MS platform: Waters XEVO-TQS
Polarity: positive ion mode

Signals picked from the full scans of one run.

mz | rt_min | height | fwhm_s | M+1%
214.210 | 0.21 | 2.6e7 | 16 | -
214.146 | 0.21 | 1.9e7 | 19 | -
182.840 | 0.26 | 9.5e6 | 19 | -
606.424 | 0.26 | 9.1e6 | 54 | -
496.390 | 0.26 | 8.7e6 | 16 | -
584.021 | 0.26 | 7.9e6 | 19 | -
183.288 | 0.32 | 1.1e7 | 16 | -
183.032 | 0.32 | 8.4e6 | 16 | -
117.857 | 0.47 | 7.7e6 | 38 | -
311.070 | 0.47 | 6.4e6 | 16 | -
117.921 | 0.53 | 1.0e7 | 51 | -
122.467 | 0.53 | 1.0e7 | 47 | -
118.113 | 0.53 | 9.7e6 | 57 | -
117.985 | 0.53 | 9.2e6 | 57 | -
181.111 | 0.53 | 7.0e6 | 32 | -
180.727 | 0.53 | 6.6e6 | 25 | -
311.262 | 0.53 | 6.5e6 | 19 | -
533.645 | 0.58 | 1.3e8 | 16 | -
515.466 | 0.58 | 1.3e8 | 13 | -
515.530 | 0.58 | 1.3e8 | 13 | -
515.594 | 0.58 | 1.3e8 | 13 | -
515.658 | 0.58 | 1.3e8 | 13 | -
515.722 | 0.58 | 1.3e8 | 13 | -
515.786 | 0.58 | 1.3e8 | 13 | -
515.850 | 0.58 | 1.3e8 | 13 | -
515.914 | 0.58 | 1.3e8 | 13 | -
515.978 | 0.58 | 1.3e8 | 13 | -
516.042 | 0.58 | 1.3e8 | 13 | -
516.106 | 0.58 | 1.3e8 | 13 | -
516.170 | 0.58 | 1.3e8 | 22 | -
516.234 | 0.58 | 1.3e8 | 19 | -
516.298 | 0.58 | 1.3e8 | 16 | -
516.490 | 0.58 | 1.3e8 | 19 | -
533.709 | 0.58 | 1.3e8 | 13 | -
515.338 | 0.58 | 1.3e8 | 13 | -
515.402 | 0.58 | 1.3e8 | 13 | -
515.274 | 0.58 | 1.3e8 | 13 | -
515.210 | 0.58 | 1.3e8 | 13 | -
515.018 | 0.58 | 1.3e8 | 13 | -
515.146 | 0.58 | 1.3e8 | 13 | -
515.082 | 0.58 | 1.3e8 | 13 | -
514.762 | 0.58 | 1.3e8 | 13 | -
514.826 | 0.58 | 1.3e8 | 13 | -
514.954 | 0.58 | 1.3e8 | 13 | -
514.890 | 0.58 | 1.3e8 | 13 | -
533.773 | 0.58 | 1.3e8 | 13 | -
534.029 | 0.58 | 1.2e8 | 13 | -
533.901 | 0.58 | 1.2e8 | 13 | -
534.285 | 0.58 | 1.2e8 | 13 | -
533.837 | 0.58 | 1.2e8 | 13 | -
534.157 | 0.58 | 1.2e8 | 13 | -
533.965 | 0.58 | 1.2e8 | 13 | -
534.093 | 0.58 | 1.1e8 | 13 | -
534.349 | 0.58 | 1.1e8 | 13 | -
534.221 | 0.58 | 1.1e8 | 13 | -
534.413 | 0.58 | 1.1e8 | 13 | -
534.477 | 0.58 | 9.6e7 | 13 | -
534.541 | 0.58 | 8.6e7 | 13 | -
518.282 | 0.58 | 6.6e7 | 19 | -
518.090 | 0.58 | 6.3e7 | 19 | -
518.154 | 0.58 | 6.0e7 | 28 | -
518.410 | 0.58 | 5.8e7 | 16 | -
118.241 | 0.69 | 1.0e7 | 57 | -
180.919 | 0.69 | 9.8e6 | 44 | -
181.239 | 0.69 | 8.7e6 | 44 | -
117.793 | 0.69 | 7.9e6 | 38 | -
180.791 | 0.69 | 6.9e6 | 44 | -
118.369 | 0.69 | 6.3e6 | 25 | -
181.175 | 0.90 | 7.0e6 | 32 | -
570.003 | 1.05 | 6.6e6 | 28 | -
752.426 | 1.05 | 6.5e6 | 25 | -
752.234 | 1.11 | 1.1e7 | 136 | -
752.298 | 1.16 | 8.9e6 | 66 | -
570.323 | 1.16 | 7.7e6 | 41 | -
239.754 | 1.27 | 7.6e6 | 158 | -
334.756 | 1.32 | 1.1e7 | 250 | -
326.049 | 1.32 | 9.6e6 | 193 | -
474.050 | 1.32 | 9.5e6 | 158 | -
459.903 | 1.32 | 9.2e6 | 221 | -
388.528 | 1.32 | 8.4e6 | 253 | -
584.853 | 1.32 | 8.2e6 | 79 | -
709.477 | 1.32 | 8.1e6 | 63 | -
539.790 | 1.32 | 7.7e6 | 28 | -
570.067 | 1.32 | 7.2e6 | 22 | -
326.561 | 1.37 | 1.0e7 | 199 | -
584.597 | 1.37 | 9.5e6 | 38 | -
528.268 | 1.37 | 9.2e6 | 199 | -
528.332 | 1.37 | 8.7e6 | 98 | -
474.562 | 1.37 | 8.7e6 | 57 | -
562.449 | 1.37 | 8.5e6 | 76 | -
388.592 | 1.37 | 8.5e6 | 127 | -
460.031 | 1.37 | 8.4e6 | 117 | -
326.626 | 1.37 | 7.4e6 | 25 | -
540.622 | 1.37 | 7.3e6 | 70 | -
401.715 | 1.37 | 6.9e6 | 25 | -
798.575 | 1.37 | 6.2e6 | 44 | -
584.277 | 1.42 | 1.2e7 | 209 | -
540.558 | 1.42 | 9.9e6 | 335 | -
628.187 | 1.42 | 8.9e6 | 38 | -
518.410 | 1.42 | 8.6e6 | 196 | -
